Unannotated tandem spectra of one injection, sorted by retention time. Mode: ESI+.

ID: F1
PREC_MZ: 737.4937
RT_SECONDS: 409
MZ | height
----- | -----
735.488 | 100
737.494 | 11

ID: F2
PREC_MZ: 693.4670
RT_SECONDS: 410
MZ | height
----- | -----
691.461 | 100
693.468 | 11
463.252 | 1

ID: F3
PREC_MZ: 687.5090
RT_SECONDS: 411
MZ | height
----- | -----
255.232 | 100
687.509 | 27
256.235 | 17
669.479 | 12
670.483 | 5
133.085 | 5
89.059 | 5
177.113 | 2
463.249 | 2
257.236 | 2
625.452 | 2
299.259 | 1
671.490 | 1

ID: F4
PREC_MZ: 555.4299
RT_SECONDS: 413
MZ | height
----- | -----
255.232 | 100
256.236 | 15
537.400 | 14
555.429 | 6
538.401 | 4
133.085 | 3
89.058 | 2
257.239 | 2
331.173 | 1

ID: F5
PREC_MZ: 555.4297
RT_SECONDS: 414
MZ | height
----- | -----
255.232 | 100
256.236 | 19
537.400 | 15
555.430 | 7
538.403 | 4
133.085 | 3
89.058 | 3
257.241 | 1

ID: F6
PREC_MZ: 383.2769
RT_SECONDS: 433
MZ | height
----- | -----
383.275 | 100
191.145 | 11
193.155 | 9
116.068 | 7
95.079 | 7
135.109 | 7
211.087 | 7
109.100 | 7
295.242 | 6
93.069 | 6
151.149 | 6
366.358 | 5

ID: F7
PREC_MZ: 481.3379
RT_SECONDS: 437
MZ | height
----- | -----
283.265 | 100
177.112 | 18
479.337 | 15
284.268 | 15
133.090 | 14
89.057 | 11
87.041 | 7
322.764 | 7
285.264 | 7
309.196 | 7
479.116 | 5
265.164 | 5
109.096 | 5
186.117 | 5
131.069 | 4
199.127 | 4
146.097 | 4
298.954 | 4
478.800 | 4
116.036 | 4
124.081 | 4
419.342 | 4

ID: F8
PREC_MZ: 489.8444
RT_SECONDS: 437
MZ | height
----- | -----
283.263 | 100
284.268 | 26
171.142 | 10
488.291 | 10
210.113 | 9
487.360 | 9
95.082 | 8
178.113 | 8
89.057 | 7
373.211 | 7
133.087 | 7
237.216 | 7
143.114 | 6
307.215 | 6
90.058 | 6
89.118 | 6
429.379 | 5
245.132 | 5
356.170 | 5
166.089 | 4
221.148 | 4
232.128 | 4

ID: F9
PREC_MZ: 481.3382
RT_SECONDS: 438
MZ | height
----- | -----
283.264 | 100
89.058 | 22
284.267 | 22
133.085 | 20
177.113 | 15
221.134 | 9
124.080 | 5
87.043 | 5
90.063 | 5
199.166 | 4
239.235 | 3
479.328 | 3
135.116 | 2
134.091 | 2
246.222 | 2
265.165 | 2
161.106 | 2
99.116 | 2
115.076 | 2
135.101 | 2
222.145 | 2
240.247 | 2

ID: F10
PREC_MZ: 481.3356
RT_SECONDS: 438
MZ | height
----- | -----
283.263 | 100
89.058 | 22
133.086 | 22
284.266 | 22
177.110 | 8
124.080 | 4
87.041 | 4
95.087 | 4
109.101 | 3
265.159 | 3
353.217 | 3
80.052 | 3
199.130 | 2
221.137 | 2
219.129 | 2
97.099 | 2
199.171 | 2
85.100 | 2
397.241 | 2
460.286 | 2
137.131 | 2
146.091 | 2

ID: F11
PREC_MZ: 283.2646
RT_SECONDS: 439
MZ | height
----- | -----
283.265 | 100
242.285 | 14
89.056 | 13
97.099 | 10
219.096 | 8
95.082 | 8
123.115 | 7
241.882 | 6
86.031 | 6
281.257 | 5
206.196 | 5

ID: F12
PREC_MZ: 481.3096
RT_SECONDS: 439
MZ | height
----- | -----
481.307 | 100
283.263 | 62
133.085 | 21
284.266 | 15
89.059 | 12
177.111 | 5
239.239 | 4
87.042 | 3
155.097 | 2
221.137 | 2
117.090 | 2
199.169 | 2
210.118 | 2
95.085 | 1
90.060 | 1
309.194 | 1
266.163 | 1
478.838 | 1
81.070 | 1
327.287 | 1
131.070 | 1
83.086 | 1

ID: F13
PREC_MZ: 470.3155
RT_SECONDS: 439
MZ | height
----- | -----
283.264 | 100
284.268 | 17
470.320 | 11
239.235 | 11
89.058 | 10
133.082 | 4
81.067 | 3
210.121 | 3
188.100 | 3
166.094 | 3
123.116 | 2
95.087 | 2
411.298 | 2
285.279 | 2
378.229 | 2
85.098 | 2
113.136 | 2
243.151 | 2
99.080 | 2
375.202 | 2
309.187 | 2
144.072 | 2

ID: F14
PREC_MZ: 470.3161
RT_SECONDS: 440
MZ | height
----- | -----
283.263 | 100
284.265 | 21
239.236 | 11
470.315 | 10
144.076 | 8
95.085 | 7
89.058 | 7
123.115 | 6
221.141 | 5
177.112 | 4
240.239 | 3
467.547 | 3
133.085 | 3
85.101 | 3
188.102 | 3
166.092 | 3
127.146 | 3
351.206 | 3
83.083 | 3
221.224 | 3
468.315 | 3
327.395 | 2

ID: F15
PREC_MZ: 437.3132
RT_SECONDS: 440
MZ | height
----- | -----
283.264 | 100
133.085 | 22
89.058 | 21
177.113 | 18
284.265 | 13
98.985 | 12
221.135 | 7
239.237 | 7
87.042 | 7
377.263 | 5
155.099 | 5
109.100 | 4
309.188 | 4
179.121 | 4
240.241 | 4
95.085 | 4
415.258 | 4
244.041 | 3
76.989 | 3
435.314 | 3
98.967 | 3
178.113 | 3

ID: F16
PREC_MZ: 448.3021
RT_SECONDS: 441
MZ | height
----- | -----
283.263 | 100
284.264 | 27
144.078 | 12
177.109 | 11
188.112 | 9
239.237 | 9
98.984 | 7
285.263 | 7
109.102 | 7
133.089 | 6
85.099 | 6
183.172 | 6
329.187 | 6
166.089 | 5
389.264 | 5
240.234 | 5
284.228 | 4
89.058 | 4
433.348 | 4
99.117 | 3
255.235 | 3
432.335 | 3

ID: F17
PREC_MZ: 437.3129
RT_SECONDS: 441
MZ | height
----- | -----
283.262 | 100
98.983 | 34
89.060 | 26
177.114 | 24
284.265 | 21
133.085 | 17
95.083 | 7
85.100 | 6
199.126 | 5
131.073 | 5
146.948 | 5
239.239 | 5
178.119 | 4
435.325 | 4
109.099 | 4
196.089 | 4
243.163 | 4
321.199 | 3
200.231 | 3
141.165 | 3
377.270 | 3
81.056 | 3

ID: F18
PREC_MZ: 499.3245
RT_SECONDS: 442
MZ | height
----- | -----
499.322 | 100
497.348 | 12
168.108 | 9
177.164 | 7
121.099 | 6
94.073 | 5
107.084 | 5
124.117 | 5
95.089 | 5
245.226 | 5
283.271 | 5
321.273 | 5
441.321 | 4
381.293 | 4
257.242 | 4
442.319 | 4
497.211 | 4
133.088 | 4
119.084 | 3
321.216 | 3
496.814 | 3
109.099 | 3

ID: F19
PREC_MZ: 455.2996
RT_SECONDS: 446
MZ | height
----- | -----
455.295 | 100
159.113 | 14
289.066 | 11
149.136 | 10
149.091 | 8
227.207 | 8
407.700 | 8
241.278 | 8
223.121 | 8
169.034 | 7
190.918 | 7
151.141 | 6
393.738 | 6
156.996 | 6
453.320 | 6
177.110 | 5

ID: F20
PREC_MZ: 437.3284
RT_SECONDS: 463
MZ | height
----- | -----
437.325 | 100
98.983 | 99
116.994 | 7
196.925 | 5
376.000 | 5
435.374 | 4
219.112 | 3
100.984 | 3
380.718 | 3
199.129 | 3
89.056 | 2
239.151 | 2
201.094 | 2
83.010 | 2
283.103 | 2
319.304 | 2
170.197 | 2
227.141 | 2
315.805 | 2
98.954 | 2

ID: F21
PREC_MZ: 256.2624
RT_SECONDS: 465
MZ | height
----- | -----
256.265 | 100
85.099 | 8
226.881 | 6
229.119 | 6
239.265 | 6
84.076 | 5

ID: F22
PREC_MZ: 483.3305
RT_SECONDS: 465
MZ | height
----- | -----
481.348 | 100
483.330 | 98
481.287 | 9
480.554 | 8
369.012 | 6
420.368 | 6
89.060 | 6
343.325 | 6
362.313 | 6
465.403 | 6
191.178 | 5
130.083 | 5
143.161 | 5
423.344 | 5
465.226 | 5
149.130 | 5
205.198 | 5
480.394 | 5
175.136 | 4
245.127 | 4
199.097 | 4
97.100 | 4

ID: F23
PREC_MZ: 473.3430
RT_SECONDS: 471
MZ | height
----- | -----
311.294 | 100
171.141 | 42
133.084 | 41
312.300 | 29
470.358 | 26
471.329 | 20
177.114 | 19
471.355 | 15
227.201 | 11
135.103 | 10
309.282 | 9
109.099 | 9
199.166 | 9
310.010 | 9
452.983 | 9
183.179 | 8
244.858 | 8
124.078 | 8
155.094 | 8
355.315 | 8
243.111 | 7
107.085 | 7

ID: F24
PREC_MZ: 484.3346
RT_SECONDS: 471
MZ | height
----- | -----
311.294 | 100
312.298 | 47
227.201 | 13
144.075 | 12
133.082 | 11
171.140 | 10
482.353 | 9
127.114 | 8
378.097 | 7
85.100 | 7
165.168 | 7
421.273 | 7
117.089 | 7
232.980 | 7
173.150 | 6
443.298 | 6
159.117 | 6
481.349 | 6
97.097 | 6
185.132 | 6
377.213 | 6
478.218 | 6

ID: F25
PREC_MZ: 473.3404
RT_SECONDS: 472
MZ | height
----- | -----
311.295 | 100
312.297 | 39
133.084 | 27
89.058 | 26
470.353 | 8
471.328 | 8
175.136 | 8
177.110 | 7
313.304 | 6
117.089 | 6
227.200 | 6
265.159 | 6
97.098 | 4
131.068 | 4
267.267 | 4
108.090 | 4
283.253 | 3
397.234 | 3
123.117 | 3
176.145 | 3
233.169 | 3
134.090 | 3

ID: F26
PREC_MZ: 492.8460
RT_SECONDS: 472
MZ | height
----- | -----
311.294 | 100
312.299 | 18
89.057 | 16
133.086 | 13
177.112 | 9
87.045 | 6
221.142 | 6
80.053 | 3
313.308 | 3
267.270 | 2
102.065 | 2
288.067 | 2
131.069 | 2
310.204 | 2
309.187 | 2
109.121 | 2
178.119 | 2
81.067 | 2
311.216 | 2
297.277 | 2
124.081 | 1
175.094 | 1

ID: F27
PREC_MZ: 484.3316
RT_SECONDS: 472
MZ | height
----- | -----
311.295 | 100
312.300 | 14
267.270 | 10
89.057 | 9
133.086 | 6
313.297 | 6
188.101 | 6
144.083 | 4
166.090 | 4
481.347 | 3
109.106 | 3
268.270 | 3
210.124 | 2
97.099 | 2
83.087 | 2
81.068 | 2
95.085 | 2
85.098 | 2
310.922 | 2
139.145 | 2
171.017 | 2
353.214 | 2

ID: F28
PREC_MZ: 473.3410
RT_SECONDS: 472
MZ | height
----- | -----
311.294 | 100
89.058 | 30
133.086 | 24
312.296 | 21
177.111 | 11
221.136 | 6
313.299 | 6
124.083 | 4
267.272 | 4
131.069 | 4
87.040 | 4
227.196 | 4
117.091 | 3
99.117 | 3
80.051 | 3
134.087 | 3
99.077 | 2
309.194 | 2
471.323 | 2
83.085 | 2
265.170 | 2
222.141 | 2

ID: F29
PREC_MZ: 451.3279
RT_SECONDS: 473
MZ | height
----- | -----
311.295 | 100
89.059 | 33
133.084 | 30
312.296 | 23
171.139 | 16
227.199 | 13
177.113 | 11
267.263 | 9
183.177 | 7
97.096 | 5
98.951 | 5
146.093 | 4
449.336 | 4
131.068 | 4
134.088 | 4
189.124 | 4
83.082 | 4
85.098 | 3
184.219 | 3
233.176 | 3
309.295 | 3
113.129 | 3

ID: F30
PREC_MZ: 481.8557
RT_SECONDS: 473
MZ | height
----- | -----
311.294 | 100
312.301 | 12
89.058 | 11
133.085 | 8
267.273 | 7
313.299 | 6
175.130 | 5
117.090 | 4
87.042 | 4
224.099 | 3
166.091 | 3
137.131 | 3
158.091 | 3
171.113 | 2
479.264 | 2
81.028 | 2
188.106 | 2
174.157 | 2
480.250 | 2
93.069 | 2
177.111 | 2
210.120 | 2

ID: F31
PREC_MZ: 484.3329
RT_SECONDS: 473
MZ | height
----- | -----
311.294 | 100
312.296 | 23
89.057 | 8
267.270 | 8
109.101 | 7
188.102 | 7
232.133 | 5
133.087 | 5
482.362 | 4
115.110 | 4
313.304 | 3
83.085 | 3
97.100 | 3
299.225 | 3
464.403 | 3
173.153 | 2
210.114 | 2
481.366 | 2
458.181 | 2
95.084 | 2
177.122 | 2
202.112 | 2

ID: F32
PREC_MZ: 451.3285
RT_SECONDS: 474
MZ | height
----- | -----
311.294 | 100
89.059 | 36
312.301 | 19
133.084 | 17
177.112 | 11
221.138 | 9
183.175 | 8
131.072 | 7
169.196 | 6
267.267 | 5
80.055 | 5
98.981 | 4
208.132 | 4
149.127 | 3
115.080 | 3
165.090 | 3
309.191 | 3
83.085 | 3
111.119 | 3
174.113 | 3
97.097 | 3
227.183 | 3

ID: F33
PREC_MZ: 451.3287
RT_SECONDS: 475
MZ | height
----- | -----
311.293 | 100
312.300 | 26
133.086 | 24
89.059 | 23
177.112 | 17
87.041 | 11
155.098 | 7
179.179 | 6
134.085 | 6
183.159 | 6
99.131 | 5
283.292 | 5
90.061 | 5
137.131 | 4
267.270 | 4
221.134 | 4
143.107 | 4
98.982 | 4
124.119 | 4
366.171 | 4
371.220 | 4
227.202 | 4

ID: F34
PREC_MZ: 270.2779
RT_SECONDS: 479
MZ | height
----- | -----
270.281 | 100
119.086 | 5
252.272 | 5
230.245 | 4
191.992 | 4

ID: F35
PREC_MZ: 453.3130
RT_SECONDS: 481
MZ | height
----- | -----
453.316 | 100
311.296 | 40
98.984 | 15
369.989 | 13
97.100 | 11
423.327 | 10
171.140 | 8
365.273 | 8
167.145 | 8
86.034 | 7
181.935 | 6
315.307 | 6

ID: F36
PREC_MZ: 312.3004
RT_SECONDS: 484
MZ | height
----- | -----
312.298 | 100
85.100 | 8
310.321 | 8
251.203 | 5
96.087 | 5
121.100 | 5
252.970 | 5
83.086 | 5
116.104 | 4
270.280 | 4
86.103 | 4
165.159 | 4
95.086 | 4
139.112 | 3
167.179 | 3
273.964 | 3
309.340 | 3
310.288 | 3

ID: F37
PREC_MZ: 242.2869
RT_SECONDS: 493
MZ | height
----- | -----
242.286 | 100
85.101 | 12
99.115 | 4
123.077 | 3
152.139 | 2

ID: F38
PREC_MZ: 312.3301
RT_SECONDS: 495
MZ | height
----- | -----
312.326 | 100
310.307 | 8
182.120 | 7
281.052 | 6
84.087 | 6
269.276 | 6
163.138 | 5
219.209 | 5
270.249 | 5
249.143 | 5
145.096 | 4

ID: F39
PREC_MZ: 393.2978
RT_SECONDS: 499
MZ | height
----- | -----
149.022 | 100
109.099 | 64
167.037 | 17
150.026 | 13
113.133 | 10
279.157 | 9
267.284 | 8
391.306 | 7
154.003 | 7
109.076 | 5
121.038 | 4
209.029 | 4
275.162 | 4
168.090 | 4
203.176 | 3
217.054 | 3
110.102 | 3
237.192 | 3
268.272 | 3
85.097 | 2
168.043 | 2

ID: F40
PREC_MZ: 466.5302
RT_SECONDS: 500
MZ | height
----- | -----
466.534 | 100
242.285 | 7
227.199 | 7
135.115 | 6
208.038 | 5
205.024 | 4
113.025 | 4
163.038 | 4
126.024 | 4
323.279 | 4
463.172 | 4
217.089 | 3
405.371 | 3
212.238 | 3
464.819 | 3
314.259 | 3
395.176 | 3
131.082 | 3
302.140 | 3
147.115 | 2
171.148 | 2
183.026 | 2

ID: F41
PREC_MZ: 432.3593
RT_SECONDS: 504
MZ | height
----- | -----
98.983 | 100
191.105 | 57
432.357 | 45
164.083 | 35
151.076 | 24
325.315 | 13
190.101 | 12
87.040 | 12
190.905 | 8
163.108 | 8
243.173 | 8
153.058 | 8
283.249 | 7
194.993 | 7
213.008 | 7
152.082 | 7
80.970 | 6
159.113 | 6
335.318 | 6
196.982 | 6
122.065 | 5
123.113 | 5

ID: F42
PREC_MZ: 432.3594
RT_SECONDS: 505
MZ | height
----- | -----
98.982 | 100
191.108 | 36
432.355 | 28
163.111 | 22
147.128 | 14
213.005 | 12
151.072 | 11
123.115 | 10
269.230 | 10
147.080 | 10
228.991 | 10
414.348 | 9
137.098 | 9
164.080 | 9
192.106 | 9
197.023 | 9
283.250 | 8
283.280 | 8
182.984 | 7
326.314 | 7
152.081 | 7
413.377 | 7

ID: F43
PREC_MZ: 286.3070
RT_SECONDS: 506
MZ | height
----- | -----
284.294 | 100
267.283 | 3
283.175 | 3
121.061 | 3
85.086 | 2
284.233 | 2
165.075 | 2
201.051 | 2
149.092 | 2
214.212 | 2
95.082 | 2
98.099 | 2
262.885 | 1

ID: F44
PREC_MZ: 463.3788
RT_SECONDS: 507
MZ | height
----- | -----
463.383 | 100
311.291 | 41
139.075 | 36
417.374 | 32
199.172 | 29
445.333 | 25
445.359 | 23
121.099 | 22
245.222 | 22
155.065 | 20
312.268 | 20
227.202 | 18
169.101 | 18
265.184 | 18
194.997 | 17
89.062 | 16
151.076 | 16
113.131 | 16
147.118 | 16
341.309 | 16
177.089 | 15
199.148 | 15

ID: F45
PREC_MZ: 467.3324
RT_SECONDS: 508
MZ | height
----- | -----
467.331 | 100
319.013 | 17
133.085 | 16
227.196 | 15
465.367 | 15
195.130 | 14
288.134 | 13
117.142 | 13
123.105 | 13
129.064 | 12
149.138 | 12
233.183 | 10
302.047 | 10
347.190 | 10
147.112 | 10
227.040 | 10
121.103 | 9
407.242 | 9
465.548 | 9
409.826 | 7
464.405 | 7
161.130 | 7

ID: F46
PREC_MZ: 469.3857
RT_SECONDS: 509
MZ | height
----- | -----
469.387 | 100
466.533 | 44
467.335 | 36
467.540 | 32
109.100 | 4
171.100 | 4
135.118 | 3
189.162 | 3
311.310 | 3
89.054 | 3
180.168 | 3
310.191 | 3
265.111 | 3
407.159 | 3
409.360 | 3
267.146 | 3
278.805 | 2
360.121 | 2
200.199 | 2
175.141 | 2
294.015 | 2
420.049 | 2

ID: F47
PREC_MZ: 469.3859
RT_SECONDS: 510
MZ | height
----- | -----
469.387 | 100
466.536 | 34
467.334 | 27
467.537 | 19
467.382 | 4
466.479 | 3
284.833 | 3
407.386 | 3
230.067 | 2
298.010 | 2
311.158 | 2
115.078 | 2
126.020 | 2
98.984 | 2
240.270 | 2
380.302 | 2
195.110 | 2
173.129 | 2
215.247 | 2
203.180 | 2
271.266 | 2
369.200 | 2

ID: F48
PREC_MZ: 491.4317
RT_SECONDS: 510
MZ | height
----- | -----
491.436 | 100
89.058 | 80
311.297 | 57
239.145 | 44
221.150 | 35
98.107 | 32
303.228 | 32
144.103 | 31
90.061 | 27
99.076 | 27
98.982 | 26
489.342 | 25
156.089 | 23
341.344 | 20
139.147 | 19
177.111 | 19
307.288 | 19
457.276 | 19
290.821 | 17
489.436 | 17
253.229 | 15
267.175 | 15

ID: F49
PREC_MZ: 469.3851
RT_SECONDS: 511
MZ | height
----- | -----
469.388 | 100
466.537 | 66
467.536 | 42
467.334 | 34
354.234 | 6
155.010 | 5
200.009 | 5
466.321 | 5
150.050 | 4
428.914 | 4
431.325 | 4
159.115 | 3
199.007 | 3
227.203 | 3
264.264 | 3
201.162 | 3
208.209 | 3
251.240 | 3
466.421 | 3
126.020 | 3
228.205 | 3
245.207 | 3

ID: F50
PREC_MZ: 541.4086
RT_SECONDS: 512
MZ | height
----- | -----
541.408 | 100
87.043 | 25
538.528 | 8
283.280 | 8
227.209 | 8
539.400 | 7
311.297 | 6
493.250 | 6
171.135 | 6
282.277 | 6
235.207 | 5
177.120 | 5
174.112 | 5
228.018 | 5
535.640 | 5
171.101 | 4
153.127 | 4
259.155 | 4
199.138 | 4
291.208 | 4
526.393 | 4
539.480 | 4

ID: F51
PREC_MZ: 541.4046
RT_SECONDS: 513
MZ | height
----- | -----
541.404 | 100
311.289 | 10
175.133 | 8
313.297 | 8
301.075 | 8
89.060 | 7
267.271 | 7
312.305 | 7
442.351 | 6
538.474 | 6
138.085 | 6
203.127 | 5
307.261 | 5
339.276 | 5
225.045 | 5
409.262 | 5
214.085 | 4
323.252 | 4
538.383 | 4
99.065 | 4
121.064 | 4
133.086 | 4

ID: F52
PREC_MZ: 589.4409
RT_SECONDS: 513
MZ | height
----- | -----
117.091 | 100
175.132 | 65
173.154 | 50
115.109 | 42
227.203 | 29
118.094 | 24
349.263 | 23
291.215 | 20
233.176 | 18
87.041 | 15
311.296 | 15
228.202 | 13
310.311 | 13
115.073 | 12
312.292 | 12
347.235 | 10
89.057 | 10
133.085 | 9
587.399 | 9
174.139 | 8
558.021 | 8
586.396 | 7

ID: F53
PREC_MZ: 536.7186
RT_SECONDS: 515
MZ | height
----- | -----
117.091 | 100
282.279 | 32
87.042 | 30
175.132 | 29
186.125 | 23
227.200 | 20
81.026 | 19
215.147 | 18
283.286 | 17
291.217 | 15
233.175 | 13
281.296 | 13
364.178 | 12
327.201 | 11
138.099 | 11
299.312 | 11
534.490 | 11
320.680 | 9
331.733 | 9
292.224 | 9
456.824 | 9
239.224 | 8

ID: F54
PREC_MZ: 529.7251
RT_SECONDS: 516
MZ | height
----- | -----
117.090 | 100
233.175 | 34
175.130 | 34
99.077 | 29
115.074 | 21
527.392 | 19
146.108 | 15
108.088 | 9
291.218 | 8
236.237 | 7
137.107 | 7
216.167 | 6
234.179 | 6
475.275 | 6
101.092 | 6
125.093 | 6
370.115 | 6
339.305 | 6
470.981 | 6
323.254 | 6
228.208 | 5
496.900 | 5

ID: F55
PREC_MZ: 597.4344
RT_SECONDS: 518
MZ | height
----- | -----
597.433 | 100
117.091 | 6
115.111 | 5
175.135 | 5
595.439 | 4
214.154 | 4
339.324 | 3
227.198 | 3
311.299 | 2
517.395 | 2
531.238 | 2
594.481 | 2
594.610 | 2
204.140 | 2
339.303 | 2
116.070 | 2
330.199 | 2
328.336 | 2
340.331 | 2
188.128 | 1
87.043 | 1
219.808 | 1

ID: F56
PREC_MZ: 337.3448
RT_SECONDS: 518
MZ | height
----- | -----
267.268 | 100
81.069 | 73
139.121 | 63
193.061 | 63
127.059 | 50
199.824 | 50
83.049 | 48
153.172 | 48
320.346 | 48
321.319 | 48
227.182 | 46
281.049 | 46
125.092 | 44
323.174 | 44
114.093 | 42
95.081 | 40
83.082 | 38
86.062 | 35
282.262 | 35

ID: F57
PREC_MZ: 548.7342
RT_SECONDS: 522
MZ | height
----- | -----
117.090 | 100
175.131 | 80
233.173 | 38
234.179 | 26
311.295 | 25
227.199 | 18
204.158 | 15
407.292 | 15
99.080 | 15
199.167 | 12
127.952 | 11
176.097 | 11
291.214 | 11
141.131 | 11
157.118 | 10
101.092 | 10
268.226 | 10
460.374 | 9
295.274 | 9
146.108 | 9
115.072 | 8
176.134 | 8

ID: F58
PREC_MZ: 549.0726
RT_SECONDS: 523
MZ | height
----- | -----
117.091 | 100
175.132 | 92
233.173 | 52
146.112 | 37
99.082 | 29
118.090 | 25
204.151 | 20
234.183 | 18
108.083 | 18
101.094 | 13
311.287 | 13
425.314 | 13
367.266 | 12
291.212 | 12
175.105 | 11
349.271 | 10
166.126 | 9
530.446 | 9
547.382 | 9
531.431 | 9
102.878 | 8
179.175 | 8

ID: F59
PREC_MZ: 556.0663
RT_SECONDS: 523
MZ | height
----- | -----
553.406 | 100
554.412 | 42
215.145 | 15
117.089 | 14
87.042 | 9
137.093 | 5
233.174 | 5
118.094 | 5
204.144 | 5
344.203 | 5
511.344 | 4
108.085 | 4
465.341 | 4
146.114 | 4
226.850 | 4
229.211 | 4
293.216 | 4
543.878 | 4
221.223 | 4
97.101 | 3
115.072 | 3
124.110 | 3

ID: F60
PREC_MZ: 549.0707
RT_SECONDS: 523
MZ | height
----- | -----
117.090 | 100
175.132 | 79
227.201 | 35
233.176 | 29
199.168 | 28
108.084 | 19
176.133 | 12
99.077 | 11
146.109 | 11
204.149 | 11
234.179 | 10
87.040 | 10
209.113 | 9
115.075 | 9
311.327 | 6
197.186 | 6
371.380 | 6
291.218 | 6
152.072 | 5
187.127 | 5
547.329 | 5
240.153 | 5

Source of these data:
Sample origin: Homo sapiens
Acquired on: maXis
Study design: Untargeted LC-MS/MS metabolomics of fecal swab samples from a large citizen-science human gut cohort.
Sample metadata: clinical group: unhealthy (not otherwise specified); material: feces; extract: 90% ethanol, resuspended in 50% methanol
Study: AmericanGut3K dataset
MassIVE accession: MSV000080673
